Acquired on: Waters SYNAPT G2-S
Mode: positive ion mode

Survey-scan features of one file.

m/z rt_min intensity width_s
658.794 11.02 2.9e2 33
740.747 11.02 2.8e2 28
279.194 11.02 2.4e2 64
582.401 11.10 2.6e3 16
582.861 11.10 9.2e2 132
218.108 11.10 8.6e2 113
666.830 11.10 3.6e2 43
155.155 11.10 3.5e2 92
191.029 11.10 2.9e2 20
126.086 11.10 2.8e2 45
292.073 11.10 2.7e2 36
556.856 11.10 2.6e2 28
245.100 11.16 1.3e3 237
201.073 11.16 1.3e3 249
174.082 11.16 6.9e2 169
530.847 11.16 6.7e2 76
303.104 11.16 4.4e2 128
380.898 11.16 4.0e2 73
257.100 11.16 3.9e2 48
161.108 11.16 3.4e2 112
844.780 11.16 3.4e2 64
130.159 11.16 3.4e2 56
152.108 11.16 2.6e2 40
540.799 11.16 2.4e2 32
630.784 11.16 2.1e2 61
666.819 11.24 7.5e2 53
818.766 11.24 4.4e2 129
770.850 11.24 3.8e2 148
240.003 11.24 2.5e2 48
279.093 11.29 1.9e3 282
375.213 11.29 1.4e3 241
167.078 11.29 6.3e2 20
787.580 11.29 4.7e2 60
750.781 11.29 4.6e2 88
792.766 11.29 4.1e2 120
181.096 11.29 3.7e2 147
214.115 11.29 2.8e2 28
834.739 11.29 2.8e2 84
136.048 11.29 2.5e2 68
225.110 11.29 2.4e2 21
291.156 11.29 2.3e2 44
189.139 11.29 2.1e2 31
611.422 11.37 1.7e3 15
367.153 11.37 1.2e3 20
650.848 11.37 8.0e2 165
341.266 11.37 7.9e2 136
786.825 11.37 5.6e2 53
383.125 11.37 5.6e2 20
164.118 11.37 5.5e2 161
204.113 11.37 3.1e2 63
171.063 11.37 2.9e2 84
308.206 11.37 2.3e2 36
132.080 11.37 2.1e2 35
361.146 11.43 1.8e3 161
163.098 11.43 8.3e2 197
634.874 11.43 6.3e2 104
333.095 11.43 4.9e2 169
367.148 11.43 4.5e2 41
141.102 11.43 3.1e2 41
271.115 11.43 2.9e2 48
269.136 11.43 2.6e2 72
761.563 11.43 2.4e2 28
207.096 11.43 2.1e2 36
350.255 11.49 6.0e2 79
455.314 11.49 5.2e2 20
136.087 11.49 4.8e2 152
175.098 11.49 4.5e2 89
135.094 11.49 3.7e2 48
838.833 11.49 3.5e2 68
144.103 11.49 3.4e2 96
194.128 11.49 2.5e2 23
122.071 11.49 2.2e2 31
218.109 11.57 7.5e2 124
130.066 11.57 6.9e2 262
817.664 11.57 6.2e2 61
329.229 11.57 4.5e2 112
369.294 11.57 3.3e2 28
698.771 11.57 3.2e2 48
232.169 11.57 2.0e2 23
230.248 11.62 1.4e3 225
301.162 11.62 1.0e3 185
258.279 11.62 7.9e2 60
189.052 11.62 3.9e2 148
208.146 11.62 3.2e2 36
144.928 11.62 2.9e2 79
284.331 11.62 2.7e2 31
141.984 11.62 2.2e2 25
710.807 11.62 2.1e2 44
357.147 11.70 1.6e3 33
677.438 11.70 1.4e3 16
373.123 11.70 8.7e2 28
285.131 11.70 6.4e2 43
152.118 11.70 6.2e2 175
190.133 11.70 5.1e2 20
640.447 11.70 3.6e2 31
299.181 11.70 3.4e2 25
353.207 11.70 2.7e2 25
265.141 11.70 2.4e2 76
384.844 11.76 5.5e2 51
382.315 11.76 5.5e2 84
259.114 11.76 5.4e2 109
103.076 11.76 5.0e2 188
329.194 11.76 4.6e2 96
153.114 11.76 3.9e2 205
277.104 11.76 3.6e2 127
685.201 11.76 3.4e2 41
292.073 11.76 2.6e2 68
309.202 11.76 2.4e2 31
382.113 11.76 2.1e2 43
180.101 11.76 2.0e2 33
366.237 11.76 1.9e2 28
123.092 11.84 1.7e3 225
179.064 11.84 1.5e3 245
138.103 11.84 1.2e3 233
302.079 11.84 4.6e2 137
178.134 11.84 4.4e2 89
202.135 11.84 2.7e2 56
271.151 11.90 1.3e3 208
373.119 11.90 7.1e2 44
640.819 11.90 6.6e2 164
163.100 11.90 5.3e2 28
724.783 11.90 4.6e2 28
259.152 11.90 4.1e2 205
317.137 11.90 3.2e2 91
138.092 11.90 3.2e2 124
445.167 11.90 2.8e2 71
167.093 11.90 2.8e2 28
161.018 11.90 2.7e2 16
401.141 11.90 2.6e2 28
377.175 11.90 2.4e2 23
469.327 11.95 7.3e2 31
718.841 11.95 7.2e2 44
139.123 11.95 5.2e2 225
708.810 11.95 4.7e2 64
786.816 11.95 4.4e2 25
220.113 11.95 4.4e2 96
153.102 11.95 4.3e2 200
191.129 11.95 4.3e2 79
104.071 11.95 4.2e2 40
761.577 11.95 4.0e2 40
229.067 11.95 3.9e2 56
190.096 11.95 3.7e2 59
130.159 11.95 3.4e2 53
429.315 11.95 3.0e2 61
180.080 11.95 2.9e2 53
187.144 11.95 2.7e2 20
259.093 11.95 2.6e2 44
124.112 11.95 2.5e2 40
128.954 11.95 2.1e2 41
166.124 11.95 1.7e2 33
355.153 12.03 7.7e2 28
486.303 12.03 3.8e2 28
273.131 12.03 3.7e2 77
126.087 12.03 3.6e2 44
133.076 12.03 3.3e2 140
279.192 12.03 3.3e2 88
199.093 12.03 3.3e2 36
371.125 12.03 2.8e2 28
448.887 12.03 2.6e2 68
162.103 12.09 7.5e2 168
485.300 12.09 6.3e2 36
201.111 12.09 5.1e2 193
352.102 12.09 3.5e2 152
630.791 12.09 3.0e2 48
206.190 12.09 2.5e2 31
468.807 12.09 2.2e2 53
399.309 12.09 1.8e2 20
200.237 12.09 1.8e2 28
169.134 12.09 1.8e2 28
243.120 12.17 1.2e3 217
110.072 12.17 7.9e2 245
165.139 12.17 3.4e2 135
350.269 12.17 3.1e2 33
173.107 12.17 3.1e2 41
272.192 12.17 3.0e2 64
126.078 12.17 2.6e2 79
733.540 12.17 2.5e2 41
178.097 12.17 2.4e2 25
740.748 12.17 2.3e2 16
479.847 12.17 2.2e2 28
139.087 12.23 6.6e2 31
318.124 12.23 4.5e2 69
682.803 12.23 4.3e2 31
632.112 12.31 2.6e3 12
638.213 12.31 1.5e3 12
221.163 12.31 4.3e2 120
127.086 12.31 3.8e2 68
207.124 12.31 3.3e2 36
705.501 12.31 3.3e2 48
327.230 12.31 3.2e2 44
231.147 12.31 2.6e2 33
206.142 12.31 2.0e2 23
191.028 12.31 1.8e2 28
164.119 12.36 6.6e2 76
421.145 12.36 6.0e2 64
193.132 12.36 4.8e2 71
229.105 12.36 4.6e2 77
181.108 12.36 4.1e2 97
360.362 12.36 3.8e2 124
221.075 12.36 3.8e2 51
426.830 12.36 3.3e2 44
362.150 12.36 3.3e2 56
705.510 12.36 2.9e2 40
209.140 12.36 2.7e2 40
663.457 12.36 2.7e2 36
232.169 12.36 2.1e2 51
150.103 12.42 7.5e2 129
226.158 12.42 4.8e2 40
194.128 12.42 4.3e2 48
227.126 12.42 4.3e2 144
150.977 12.42 4.2e2 120
845.688 12.42 3.3e2 51
249.049 12.42 3.3e2 33
345.187 12.42 3.0e2 64
401.138 12.42 2.8e2 44
124.076 12.42 2.5e2 53
553.382 12.50 7.8e2 25
179.118 12.50 3.8e2 104
666.827 12.50 3.8e2 40
204.124 12.50 3.8e2 23
167.118 12.50 3.8e2 112
831.676 12.50 3.5e2 61
400.217 12.50 3.3e2 68
150.092 12.50 3.2e2 107
182.191 12.50 2.8e2 51
228.232 12.50 2.8e2 53
231.085 12.50 2.7e2 53
358.842 12.50 2.3e2 41
215.089 12.56 8.3e2 237
236.168 12.56 7.0e2 84
245.137 12.56 5.4e2 84
260.898 12.56 4.1e2 116
377.176 12.56 2.8e2 25
135.003 12.64 7.4e2 240
139.098 12.64 5.4e2 136
289.157 12.64 3.9e2 33
430.388 12.64 3.9e2 59
165.102 12.64 3.6e2 245
350.255 12.64 3.6e2 33
792.766 12.64 3.5e2 44
152.082 12.64 3.1e2 76
533.219 12.64 3.0e2 33
240.003 12.64 2.8e2 51
136.077 12.64 2.6e2 72
369.297 12.64 2.4e2 33
184.980 12.64 2.3e2 36
705.130 12.69 2.7e3 16
686.199 12.69 2.5e3 20
706.132 12.69 2.2e3 16
125.108 12.69 1.5e3 133
271.190 12.69 7.7e2 31
761.565 12.69 7.5e2 40
787.583 12.69 4.6e2 61
166.109 12.69 4.3e2 53
333.334 12.69 4.2e2 36
161.108 12.69 4.1e2 48
166.134 12.69 3.8e2 56
312.257 12.69 3.1e2 104
203.130 12.69 2.8e2 44
338.108 12.69 2.7e2 41
273.094 12.77 1.7e3 245
366.138 12.77 4.9e2 64
192.139 12.77 4.5e2 180
262.180 12.77 4.4e2 92
845.697 12.77 4.3e2 40
293.172 12.77 3.9e2 120
164.107 12.77 3.7e2 105
181.115 12.77 2.3e2 84
216.131 12.83 4.7e2 31
449.202 12.83 3.6e2 33
163.123 12.83 3.1e2 84
174.102 12.83 2.8e2 28
577.248 12.83 2.6e2 33
663.451 12.89 2.1e3 12
111.092 12.89 1.1e3 176
125.091 12.89 8.7e2 230
354.285 12.89 7.6e2 168
250.868 12.89 5.6e2 109
152.108 12.89 3.6e2 44
118.066 12.89 3.5e2 53
256.264 12.89 3.4e2 44
141.984 12.89 3.1e2 51
122.097 12.97 1.8e3 232
483.177 12.97 1.3e3 28
147.092 12.97 3.7e2 217
155.154 12.97 3.0e2 59
271.115 12.97 2.8e2 56
246.103 12.97 2.0e2 23
467.203 13.02 1.4e3 28
137.108 13.02 9.9e2 208
109.077 13.02 8.4e2 200
399.178 13.02 7.4e2 16
333.093 13.02 6.7e2 147
175.132 13.02 5.3e2 241
114.894 13.02 4.7e2 88
289.123 13.02 4.2e2 32
264.843 13.02 3.5e2 104
181.095 13.02 3.5e2 28
299.183 13.02 2.3e2 20
331.209 13.10 8.3e2 80
107.967 13.10 7.6e2 33
112.896 13.10 7.6e2 63
243.942 13.10 6.5e2 56
377.120 13.10 6.1e2 156
415.152 13.10 5.9e2 23
218.920 13.10 4.7e2 25
376.217 13.10 4.5e2 51
135.092 13.10 3.7e2 56
787.593 13.10 3.1e2 31
216.923 13.16 1.6e3 24
243.121 13.16 1.1e3 32
259.915 13.16 1.0e3 24
139.915 13.16 9.7e2 43
370.868 13.16 9.2e2 20
405.173 13.16 9.1e2 48
234.894 13.16 8.9e2 52
504.843 13.16 7.0e2 20
354.894 13.16 6.0e2 56
386.842 13.16 4.4e2 56
615.828 13.16 3.9e2 25
449.197 13.16 3.2e2 28
174.938 13.24 2.9e3 20
232.897 13.24 2.5e3 32
498.900 13.24 2.3e3 15
598.835 13.24 2.2e3 15
105.954 13.24 2.1e3 149
310.913 13.24 1.9e3 15
368.871 13.24 1.6e3 24
274.874 13.24 1.6e3 12
708.805 13.24 1.6e3 15
750.786 13.24 1.6e3 24
420.883 13.24 1.6e3 20
478.833 13.24 1.6e3 12
351.100 13.24 1.6e3 48
436.857 13.24 1.6e3 20
352.898 13.24 1.5e3 20
530.845 13.24 1.5e3 15
326.886 13.24 1.4e3 15
640.817 13.24 1.4e3 12
776.791 13.24 1.4e3 15
248.870 13.24 1.4e3 20
792.764 13.24 1.4e3 24
146.981 13.24 1.3e3 104
724.782 13.24 1.3e3 15
642.817 13.24 1.1e3 12
572.831 13.24 1.1e3 15
452.831 13.24 9.7e2 17
384.845 13.24 8.9e2 24
123.941 13.24 8.9e2 43
124.923 13.24 8.3e2 24
808.745 13.24 7.6e2 12
698.776 13.24 6.4e2 15
411.863 13.24 5.7e2 17
488.871 13.24 5.7e2 28
336.837 13.24 5.7e2 36
556.857 13.24 5.6e2 17
149.083 13.24 5.4e2 177
275.890 13.24 5.2e2 48
683.807 13.24 5.0e2 17
835.765 13.24 4.9e2 12
327.903 13.24 4.6e2 40
342.862 13.24 4.6e2 25
379.913 13.24 4.2e2 35
421.230 13.24 4.1e2 101
286.950 13.24 4.0e2 73
426.830 13.24 3.5e2 28
489.192 13.24 3.3e2 36
257.099 13.24 3.0e2 80
428.827 13.24 2.7e2 48
734.808 13.30 2.9e3 15
144.983 13.30 2.4e3 99
666.822 13.30 2.4e3 12
770.847 13.30 2.3e3 12
818.769 13.30 1.8e3 12
158.097 13.30 1.5e3 228
294.938 13.30 1.4e3 15
803.806 13.30 1.3e3 12
410.849 13.30 1.3e3 12
624.845 13.30 1.0e3 15
447.902 13.30 9.8e2 20
136.113 13.30 9.3e2 56
290.074 13.30 7.5e2 37
108.081 13.30 6.4e2 28
301.139 13.30 4.8e2 15
134.071 13.30 4.6e2 24
120.081 13.36 2.1e3 17
107.061 13.36 9.6e2 25
216.126 13.36 9.1e2 20
138.972 13.44 2.3e3 16
126.960 13.44 2.2e3 13
165.991 13.44 2.2e3 13
102.955 13.44 2.1e3 13
100.510 13.44 1.6e3 13
133.064 13.44 1.4e3 20
141.936 13.44 1.3e3 13
125.965 13.44 1.1e3 24
110.009 13.44 1.0e3 16
101.965 13.44 9.2e2 13
241.884 13.50 2.4e3 12
122.965 13.50 2.3e3 16
